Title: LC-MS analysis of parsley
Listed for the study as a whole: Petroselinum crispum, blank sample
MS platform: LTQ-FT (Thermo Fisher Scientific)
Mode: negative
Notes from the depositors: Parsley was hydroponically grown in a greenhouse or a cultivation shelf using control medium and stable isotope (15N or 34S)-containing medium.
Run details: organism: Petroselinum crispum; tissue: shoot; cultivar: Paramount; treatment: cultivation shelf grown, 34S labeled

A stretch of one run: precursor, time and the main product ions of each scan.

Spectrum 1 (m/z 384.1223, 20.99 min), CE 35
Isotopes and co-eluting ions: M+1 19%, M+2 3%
112.9777 | 40; 113.9741 | 13; 157.0197 | 21; 160.8965 | 11; 174.9401 | 24; 175.9634 | 9; 207.1144 | 53; 208.0474 | 39; 304.3598 | 11; 321.2045 | 17; 323.2421 | 19; 324.2617 | 35; 365.3024 | 15; 366.1535 | 100

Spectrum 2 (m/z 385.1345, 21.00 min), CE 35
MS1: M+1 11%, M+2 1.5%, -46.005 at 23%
153.0148 | 5; 225.1172 | 7; 339.3267 | 6; 340.2747 | 19; 341.1942 | 100

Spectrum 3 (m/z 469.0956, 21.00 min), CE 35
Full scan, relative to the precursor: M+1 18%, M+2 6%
216.9198 | 9; 249.1905 | 12; 261.0023 | 13; 320.1740 | 17; 321.1957 | 9; 339.2513 | 68; 348.3053 | 9; 362.1507 | 8; 383.2690 | 44; 384.3098 | 25; 385.0786 | 65; 422.0197 | 7; 423.0828 | 100; 425.2722 | 8

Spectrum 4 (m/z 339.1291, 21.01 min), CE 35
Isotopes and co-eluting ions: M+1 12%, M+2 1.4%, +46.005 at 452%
161.0835 | 7; 207.0436 | 100; 208.0536 | 16

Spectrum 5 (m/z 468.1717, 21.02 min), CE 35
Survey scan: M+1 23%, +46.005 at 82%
278.0911 | 16; 320.0526 | 98; 321.0045 | 15; 334.1230 | 15; 339.2203 | 100; 346.2139 | 17; 348.0812 | 11; 362.2442 | 49; 363.1431 | 19; 383.1545 | 38; 384.2527 | 59; 421.1980 | 15; 422.2635 | 57; 436.2335 | 16

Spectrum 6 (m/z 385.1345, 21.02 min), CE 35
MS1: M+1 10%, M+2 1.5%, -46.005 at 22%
153.0103 | 9; 225.0814 | 11; 267.1169 | 5; 339.3528 | 8; 340.1871 | 31; 341.2327 | 100

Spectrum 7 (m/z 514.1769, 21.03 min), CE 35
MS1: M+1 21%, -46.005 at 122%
174.1923 | 23; 267.0446 | 43; 320.0765 | 11; 340.2795 | 57; 428.4647 | 12; 467.9138 | 100; 496.3527 | 28

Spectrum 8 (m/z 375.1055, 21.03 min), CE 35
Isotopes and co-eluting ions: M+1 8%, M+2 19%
339.1856 | 100; 347.1159 | 4

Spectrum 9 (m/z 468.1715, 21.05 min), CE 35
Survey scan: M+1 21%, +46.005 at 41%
278.1387 | 11; 302.1175 | 7; 320.1107 | 79; 321.0480 | 19; 324.1916 | 11; 334.0411 | 25; 339.2160 | 100; 346.0474 | 12; 362.1814 | 35; 383.2943 | 96; 384.2346 | 44; 421.1035 | 25; 422.2468 | 62; 436.0399 | 9

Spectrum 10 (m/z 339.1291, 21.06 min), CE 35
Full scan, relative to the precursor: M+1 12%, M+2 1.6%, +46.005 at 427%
161.0136 | 6; 207.0646 | 100; 208.1120 | 4

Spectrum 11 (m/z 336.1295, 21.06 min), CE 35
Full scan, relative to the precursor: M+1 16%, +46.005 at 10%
133.0822 | 85; 194.1827 | 42; 275.1610 | 70; 292.0016 | 100

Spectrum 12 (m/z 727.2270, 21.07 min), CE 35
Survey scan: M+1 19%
224.9982 | 4; 383.1772 | 8; 384.3104 | 6; 387.0990 | 100

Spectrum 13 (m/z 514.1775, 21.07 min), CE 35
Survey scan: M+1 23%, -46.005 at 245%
173.9758 | 9; 334.1951 | 26; 340.2524 | 8; 392.2388 | 20; 427.1922 | 6; 429.0481 | 12; 432.4634 | 23; 436.5250 | 26; 468.1077 | 100; 478.2519 | 26

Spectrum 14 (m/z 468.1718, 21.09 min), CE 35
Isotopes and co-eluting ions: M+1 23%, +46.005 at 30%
261.2827 | 5; 289.7831 | 6; 320.1122 | 39; 321.2007 | 12; 334.1445 | 10; 339.1656 | 100; 346.3367 | 5; 362.2098 | 25; 381.1349 | 7; 383.1595 | 83; 384.1828 | 21; 421.2915 | 9; 422.2139 | 19; 450.0868 | 6

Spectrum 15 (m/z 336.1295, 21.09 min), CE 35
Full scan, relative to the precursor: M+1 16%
127.9043 | 100; 139.9215 | 7; 164.0927 | 11; 169.8996 | 7; 173.0052 | 8; 194.2006 | 9; 211.9471 | 11; 248.1409 | 26; 261.9926 | 7; 268.2307 | 9; 289.9594 | 5; 291.9982 | 6; 292.9763 | 6; 318.1265 | 11

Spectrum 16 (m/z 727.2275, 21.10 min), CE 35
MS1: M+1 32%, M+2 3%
383.2629 | 6; 384.2585 | 6; 387.0590 | 100

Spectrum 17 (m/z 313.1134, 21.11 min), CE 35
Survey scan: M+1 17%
267.1137 | 100

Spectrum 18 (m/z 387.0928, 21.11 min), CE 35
152.9912 | 10; 197.0670 | 4; 225.0518 | 12; 267.0244 | 5; 339.3618 | 14; 340.2565 | 72; 341.2409 | 100

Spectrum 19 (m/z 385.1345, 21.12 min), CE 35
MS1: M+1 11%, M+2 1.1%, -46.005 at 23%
339.1376 | 100

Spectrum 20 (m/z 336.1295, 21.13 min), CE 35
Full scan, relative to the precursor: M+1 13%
162.8261 | 41; 215.0462 | 23; 244.1571 | 100; 264.2650 | 28; 277.2497 | 76; 292.1725 | 44; 318.2870 | 25

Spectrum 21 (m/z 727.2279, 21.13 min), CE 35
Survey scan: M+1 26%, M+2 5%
384.2145 | 5; 387.1418 | 100

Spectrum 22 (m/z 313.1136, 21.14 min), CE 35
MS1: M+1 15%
229.0022 | 5; 267.2041 | 100

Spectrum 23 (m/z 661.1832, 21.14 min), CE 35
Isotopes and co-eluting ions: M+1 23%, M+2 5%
453.3141 | 6; 471.2841 | 70; 495.1703 | 6; 513.3674 | 19; 567.2907 | 13; 585.3593 | 46; 601.3063 | 10; 619.4057 | 7; 629.2491 | 100; 643.3591 | 24

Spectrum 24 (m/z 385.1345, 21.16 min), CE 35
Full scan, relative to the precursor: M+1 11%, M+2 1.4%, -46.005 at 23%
339.1247 | 100

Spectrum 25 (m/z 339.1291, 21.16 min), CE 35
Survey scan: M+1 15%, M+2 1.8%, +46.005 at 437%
161.0539 | 8; 207.0529 | 100

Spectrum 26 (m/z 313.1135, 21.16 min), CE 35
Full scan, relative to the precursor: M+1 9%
267.1654 | 100

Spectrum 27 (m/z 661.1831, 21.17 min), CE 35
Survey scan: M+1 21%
411.3275 | 4; 453.2068 | 8; 471.2319 | 70; 495.3000 | 6; 513.3239 | 24; 567.2625 | 11; 569.2172 | 5; 585.2363 | 44; 601.4177 | 8; 617.3417 | 4; 619.2646 | 10; 629.2965 | 100; 643.3388 | 26

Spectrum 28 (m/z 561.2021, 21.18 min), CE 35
221.0509 | 100; 322.1997 | 9; 339.0749 | 4; 517.4124 | 9; 526.1992 | 4

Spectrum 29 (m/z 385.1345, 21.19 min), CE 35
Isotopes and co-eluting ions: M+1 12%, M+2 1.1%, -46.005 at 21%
339.1441 | 100

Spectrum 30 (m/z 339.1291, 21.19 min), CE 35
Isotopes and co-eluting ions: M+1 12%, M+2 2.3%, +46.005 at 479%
161.0023 | 9; 207.0258 | 100

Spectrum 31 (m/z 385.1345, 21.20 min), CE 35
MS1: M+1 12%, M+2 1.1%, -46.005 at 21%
153.0457 | 10; 197.1016 | 5; 225.1169 | 10; 267.1286 | 5; 339.1538 | 9; 340.2323 | 56; 341.1972 | 100

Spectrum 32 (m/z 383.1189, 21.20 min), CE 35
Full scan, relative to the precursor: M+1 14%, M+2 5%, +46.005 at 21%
112.9922 | 32; 157.0174 | 12; 158.9774 | 8; 161.0994 | 19; 167.2101 | 7; 175.0553 | 31; 201.2180 | 6; 207.1514 | 93; 247.0480 | 5; 276.7868 | 7; 321.3019 | 21; 323.1649 | 48; 347.3000 | 7; 365.2133 | 100

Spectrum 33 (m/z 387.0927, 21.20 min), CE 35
153.0582 | 14; 197.0881 | 6; 225.0614 | 18; 267.1073 | 7; 339.2173 | 9; 340.2538 | 54; 341.2032 | 100

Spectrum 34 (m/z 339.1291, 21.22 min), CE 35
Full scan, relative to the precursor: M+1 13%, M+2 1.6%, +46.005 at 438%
161.0076 | 8; 207.0655 | 100

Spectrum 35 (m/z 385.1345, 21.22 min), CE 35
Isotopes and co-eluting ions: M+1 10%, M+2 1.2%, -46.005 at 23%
339.2601 | 10; 340.2006 | 100

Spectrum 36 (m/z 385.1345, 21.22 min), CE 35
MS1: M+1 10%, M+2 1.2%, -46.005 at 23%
153.0636 | 13; 197.0731 | 6; 224.9941 | 18; 267.1407 | 6; 339.3551 | 13; 340.2535 | 57; 341.1947 | 100

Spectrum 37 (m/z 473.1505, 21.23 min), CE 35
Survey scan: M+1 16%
132.8662 | 23; 191.0753 | 18; 214.1842 | 11; 265.2378 | 11; 307.2255 | 14; 327.2060 | 16; 383.3012 | 27; 384.3511 | 11; 387.0058 | 17; 427.1798 | 100; 443.2639 | 36; 453.1750 | 80; 454.2695 | 19; 455.3127 | 26

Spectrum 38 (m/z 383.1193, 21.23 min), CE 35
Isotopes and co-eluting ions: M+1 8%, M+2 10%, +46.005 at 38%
112.8871 | 42; 128.9244 | 8; 140.9233 | 9; 156.9547 | 30; 158.9712 | 8; 160.9475 | 13; 174.9743 | 41; 207.0370 | 100; 247.0725 | 6; 321.1971 | 19; 323.0364 | 53; 339.1561 | 13; 341.2802 | 8; 365.1731 | 74

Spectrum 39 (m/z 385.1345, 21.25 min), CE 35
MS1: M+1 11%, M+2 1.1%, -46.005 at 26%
339.2801 | 10; 340.1922 | 100

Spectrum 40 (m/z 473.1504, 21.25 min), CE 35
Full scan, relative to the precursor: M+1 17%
132.9615 | 51; 339.3799 | 34; 341.3129 | 63; 343.1746 | 22; 383.1155 | 100; 387.2088 | 50; 389.2938 | 67; 401.4496 | 34; 426.1858 | 28; 427.2596 | 72; 429.4115 | 28; 439.0668 | 17; 453.4033 | 44; 454.9505 | 95

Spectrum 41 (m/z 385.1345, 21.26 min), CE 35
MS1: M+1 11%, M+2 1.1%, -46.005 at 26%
153.0371 | 7; 197.0845 | 5; 225.1317 | 12; 267.1550 | 5; 339.1788 | 11; 340.2344 | 58; 341.2126 | 100

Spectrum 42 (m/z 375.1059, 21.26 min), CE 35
287.0234 | 9; 339.2425 | 100

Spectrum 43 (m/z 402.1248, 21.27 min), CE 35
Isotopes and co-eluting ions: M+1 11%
199.8177 | 7; 356.1748 | 100; 357.8436 | 9; 384.0178 | 12

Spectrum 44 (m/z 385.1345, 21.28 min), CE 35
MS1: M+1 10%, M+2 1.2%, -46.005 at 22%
339.3819 | 11; 340.1871 | 100

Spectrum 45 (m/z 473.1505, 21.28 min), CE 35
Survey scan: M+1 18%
132.9641 | 26; 269.2706 | 72; 339.3292 | 40; 340.9766 | 39; 343.4088 | 14; 377.2084 | 14; 383.2272 | 34; 387.2128 | 18; 389.1553 | 37; 427.2092 | 100; 428.3333 | 22; 429.2714 | 15; 443.7030 | 16; 453.3238 | 44

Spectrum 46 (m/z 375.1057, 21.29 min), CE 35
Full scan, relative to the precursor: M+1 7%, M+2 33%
287.0207 | 11; 339.2048 | 100

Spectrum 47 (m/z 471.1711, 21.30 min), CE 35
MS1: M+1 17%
204.0435 | 4; 218.9280 | 6; 242.9960 | 4; 250.1773 | 8; 262.9539 | 16; 306.0140 | 5; 339.2260 | 37; 341.2081 | 37; 342.3778 | 8; 385.0479 | 24; 387.0214 | 100; 391.1982 | 7; 422.9260 | 7; 425.0515 | 62

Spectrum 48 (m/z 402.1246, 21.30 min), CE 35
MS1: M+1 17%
260.2570 | 10; 290.1481 | 5; 318.1325 | 4; 356.1060 | 100

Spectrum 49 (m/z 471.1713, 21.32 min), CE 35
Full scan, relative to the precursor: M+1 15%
218.9722 | 9; 262.9672 | 11; 308.0977 | 7; 339.2486 | 37; 341.1873 | 53; 342.2991 | 15; 345.1393 | 12; 350.7638 | 10; 356.2110 | 14; 378.7904 | 8; 383.4158 | 31; 384.9663 | 18; 387.0861 | 100; 424.9792 | 94

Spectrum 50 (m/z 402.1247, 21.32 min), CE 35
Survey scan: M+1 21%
356.1139 | 100; 383.1322 | 6; 384.2140 | 8

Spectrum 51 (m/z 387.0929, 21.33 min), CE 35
153.0788 | 14; 197.0950 | 7; 225.0027 | 17; 267.0835 | 5; 339.1592 | 8; 340.1889 | 42; 341.1484 | 100

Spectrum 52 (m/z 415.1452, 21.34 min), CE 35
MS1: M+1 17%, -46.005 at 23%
144.0308 | 10; 207.1773 | 11; 291.9865 | 11; 323.1653 | 12; 339.3604 | 87; 368.9377 | 19; 370.7904 | 8; 397.0678 | 100

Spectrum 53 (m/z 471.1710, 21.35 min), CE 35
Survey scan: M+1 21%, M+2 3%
218.8867 | 11; 276.0251 | 6; 339.2956 | 16; 340.1051 | 21; 341.3146 | 59; 382.8084 | 10; 385.3764 | 6; 387.1960 | 100; 411.2619 | 4; 424.9536 | 56; 433.4124 | 8

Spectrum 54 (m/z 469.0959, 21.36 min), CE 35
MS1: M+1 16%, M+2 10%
219.1430 | 8; 320.2869 | 10; 335.0671 | 5; 337.2246 | 5; 339.2385 | 55; 340.2426 | 8; 347.3788 | 5; 362.2430 | 8; 385.0545 | 63; 422.9425 | 100

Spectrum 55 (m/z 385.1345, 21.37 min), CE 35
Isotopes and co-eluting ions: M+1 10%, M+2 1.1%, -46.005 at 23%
152.9666 | 9; 225.0743 | 10; 339.1823 | 9; 340.2422 | 47; 341.1534 | 100

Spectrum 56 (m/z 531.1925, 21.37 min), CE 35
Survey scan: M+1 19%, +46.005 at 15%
191.0804 | 100; 439.3249 | 18; 486.9245 | 5; 513.3383 | 5

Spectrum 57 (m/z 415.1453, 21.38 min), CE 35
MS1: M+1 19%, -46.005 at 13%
165.0787 | 11; 188.7763 | 20; 193.1717 | 12; 249.2829 | 9; 277.0627 | 36; 322.9915 | 37; 336.6531 | 32; 339.2808 | 43; 343.2288 | 13; 369.0819 | 100; 371.1870 | 12; 397.1393 | 17

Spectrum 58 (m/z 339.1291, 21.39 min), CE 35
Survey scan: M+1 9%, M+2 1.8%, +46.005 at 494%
161.0241 | 7; 207.0662 | 100; 208.0968 | 12

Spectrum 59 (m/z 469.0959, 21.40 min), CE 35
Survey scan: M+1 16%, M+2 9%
249.1063 | 10; 320.0293 | 9; 339.1787 | 47; 385.1411 | 93; 423.0037 | 100; 425.0766 | 5

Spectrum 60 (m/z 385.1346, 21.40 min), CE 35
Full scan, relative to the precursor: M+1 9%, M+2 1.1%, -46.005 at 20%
152.9888 | 7; 225.0760 | 11; 339.2191 | 8; 340.3307 | 21; 341.2143 | 100

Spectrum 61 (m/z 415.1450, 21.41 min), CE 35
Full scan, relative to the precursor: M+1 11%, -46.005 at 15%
286.2813 | 17; 323.2689 | 92; 325.3023 | 60; 339.2382 | 96; 358.9724 | 23; 369.2144 | 100; 370.1628 | 29; 371.3640 | 80; 387.2408 | 11; 397.3254 | 42

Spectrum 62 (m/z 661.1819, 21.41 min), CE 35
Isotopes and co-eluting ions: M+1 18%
411.2996 | 4; 453.1716 | 6; 471.2825 | 64; 495.3484 | 6; 513.2696 | 16; 567.2957 | 14; 585.3264 | 45; 601.3754 | 11; 619.4129 | 8; 629.3315 | 100; 643.3542 | 33

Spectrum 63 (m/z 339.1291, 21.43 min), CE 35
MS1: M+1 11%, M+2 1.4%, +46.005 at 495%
160.9808 | 6; 207.0603 | 100; 208.1357 | 12

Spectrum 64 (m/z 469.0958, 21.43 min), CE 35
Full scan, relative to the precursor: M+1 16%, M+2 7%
219.0286 | 5; 249.2314 | 5; 261.0831 | 8; 289.3198 | 5; 320.1096 | 11; 339.1429 | 43; 340.1475 | 5; 385.1070 | 100; 422.4551 | 15; 423.0905 | 100; 425.1110 | 7; 441.3379 | 4

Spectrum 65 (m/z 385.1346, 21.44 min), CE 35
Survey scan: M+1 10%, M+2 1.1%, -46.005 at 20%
153.0847 | 6; 225.0931 | 9; 267.1212 | 5; 339.2397 | 9; 340.2898 | 32; 341.2168 | 100

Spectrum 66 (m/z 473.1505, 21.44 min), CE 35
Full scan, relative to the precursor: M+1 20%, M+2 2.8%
252.2190 | 28; 304.1451 | 23; 331.1447 | 11; 331.7762 | 26; 336.8484 | 16; 339.2589 | 21; 351.2547 | 14; 353.6931 | 28; 384.0779 | 18; 385.9117 | 20; 412.3290 | 24; 427.8918 | 13; 454.3157 | 13; 456.3439 | 100

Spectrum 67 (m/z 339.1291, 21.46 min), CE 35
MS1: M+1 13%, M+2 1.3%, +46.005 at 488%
160.9333 | 8; 207.0737 | 100; 208.0325 | 29

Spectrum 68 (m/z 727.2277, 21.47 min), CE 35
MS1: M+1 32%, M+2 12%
387.1124 | 100

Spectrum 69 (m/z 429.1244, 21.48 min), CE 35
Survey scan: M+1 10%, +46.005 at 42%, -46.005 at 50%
339.2679 | 100; 340.2069 | 4; 341.1551 | 9; 383.1537 | 89; 411.3035 | 5

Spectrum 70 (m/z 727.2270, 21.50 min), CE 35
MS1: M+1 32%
387.1094 | 100

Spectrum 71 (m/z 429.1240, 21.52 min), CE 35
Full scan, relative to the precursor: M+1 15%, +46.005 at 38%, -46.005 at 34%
296.9567 | 5; 339.1129 | 100; 340.1146 | 4; 341.2091 | 16; 382.6955 | 6; 383.3003 | 72

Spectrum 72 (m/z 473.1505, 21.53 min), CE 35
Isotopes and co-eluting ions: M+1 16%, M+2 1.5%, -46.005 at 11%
132.9836 | 17; 150.1472 | 15; 202.1960 | 18; 341.2597 | 44; 352.1891 | 26; 382.1372 | 22; 388.0971 | 52; 389.3765 | 21; 402.2335 | 28; 428.0661 | 100; 430.1978 | 15; 438.4095 | 50; 455.1784 | 17; 456.6831 | 52

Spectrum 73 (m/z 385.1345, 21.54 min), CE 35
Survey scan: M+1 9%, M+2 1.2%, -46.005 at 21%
339.1416 | 100

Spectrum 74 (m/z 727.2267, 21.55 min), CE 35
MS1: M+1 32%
387.1442 | 100

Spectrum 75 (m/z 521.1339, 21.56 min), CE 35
180.9462 | 18; 383.1228 | 100; 389.2321 | 31; 414.9331 | 33; 437.3049 | 88; 447.3233 | 16; 505.4473 | 57

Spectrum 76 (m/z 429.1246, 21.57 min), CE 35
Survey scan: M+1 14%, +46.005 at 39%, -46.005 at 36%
339.1483 | 100; 341.1248 | 10; 383.2711 | 74

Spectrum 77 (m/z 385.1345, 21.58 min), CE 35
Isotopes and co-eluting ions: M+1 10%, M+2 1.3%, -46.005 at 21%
339.1707 | 100

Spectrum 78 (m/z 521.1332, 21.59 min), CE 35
325.2830 | 8; 346.0341 | 100; 388.6641 | 74; 409.0875 | 82; 437.0583 | 14; 449.3638 | 15; 475.2288 | 46; 477.2343 | 55; 503.2219 | 37

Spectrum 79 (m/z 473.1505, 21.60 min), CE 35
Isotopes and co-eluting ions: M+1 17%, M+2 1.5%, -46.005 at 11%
133.0345 | 35; 167.0217 | 26; 267.0622 | 23; 267.9708 | 45; 270.2487 | 32; 339.1898 | 24; 341.0664 | 45; 381.3541 | 30; 382.4364 | 28; 390.1854 | 31; 428.3494 | 100; 455.2160 | 67; 456.0011 | 45; 457.4390 | 36

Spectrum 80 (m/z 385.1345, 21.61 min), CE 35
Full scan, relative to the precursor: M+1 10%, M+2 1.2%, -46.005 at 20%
339.1755 | 100

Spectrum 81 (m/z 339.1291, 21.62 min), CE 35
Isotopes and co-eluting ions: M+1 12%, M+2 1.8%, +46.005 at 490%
160.9363 | 6; 207.0363 | 100

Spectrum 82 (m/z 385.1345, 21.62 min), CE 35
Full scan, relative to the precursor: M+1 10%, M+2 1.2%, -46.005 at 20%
153.0432 | 9; 225.0757 | 9; 339.1319 | 10; 340.1722 | 67; 341.1783 | 100

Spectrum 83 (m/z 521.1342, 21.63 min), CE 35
280.1409 | 14; 298.9670 | 21; 329.9075 | 18; 374.8315 | 20; 401.2098 | 32; 405.2362 | 12; 437.1971 | 25; 474.9650 | 61; 485.2491 | 100; 494.7391 | 6; 503.3259 | 71

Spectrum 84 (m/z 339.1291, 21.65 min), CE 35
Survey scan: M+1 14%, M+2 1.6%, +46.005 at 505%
160.9940 | 6; 207.0613 | 100

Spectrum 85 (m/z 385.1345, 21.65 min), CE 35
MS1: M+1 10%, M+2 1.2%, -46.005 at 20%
339.2891 | 12; 340.1809 | 100

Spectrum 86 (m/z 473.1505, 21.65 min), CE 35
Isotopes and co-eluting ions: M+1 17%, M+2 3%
132.9100 | 8; 234.9745 | 10; 265.2095 | 8; 310.9885 | 23; 340.9953 | 32; 353.2884 | 11; 358.9209 | 13; 375.1403 | 8; 383.4208 | 26; 387.3246 | 15; 389.1572 | 14; 401.2139 | 23; 427.0935 | 64; 455.3166 | 100

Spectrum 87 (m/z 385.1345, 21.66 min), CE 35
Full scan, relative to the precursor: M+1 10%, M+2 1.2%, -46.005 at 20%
153.0258 | 7; 225.0580 | 10; 339.3335 | 8; 340.3266 | 35; 341.1811 | 100

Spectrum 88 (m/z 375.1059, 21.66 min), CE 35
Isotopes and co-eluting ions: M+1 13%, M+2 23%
287.1472 | 6; 339.2863 | 100

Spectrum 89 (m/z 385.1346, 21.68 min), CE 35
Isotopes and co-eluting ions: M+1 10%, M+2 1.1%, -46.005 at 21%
339.2891 | 14; 340.1932 | 100

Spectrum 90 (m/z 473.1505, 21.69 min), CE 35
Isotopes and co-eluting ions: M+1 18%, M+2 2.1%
132.9377 | 34; 269.0456 | 5; 306.2643 | 15; 341.1647 | 20; 342.1878 | 11; 372.8410 | 13; 375.0174 | 11; 383.4062 | 10; 387.1962 | 22; 409.0575 | 7; 424.8128 | 19; 427.0324 | 56; 453.1074 | 9; 455.3955 | 100

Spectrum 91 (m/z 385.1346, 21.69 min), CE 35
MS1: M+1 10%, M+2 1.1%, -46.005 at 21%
153.0510 | 10; 197.0691 | 4; 225.0719 | 17; 266.9798 | 5; 339.1890 | 12; 340.2379 | 76; 341.1863 | 100
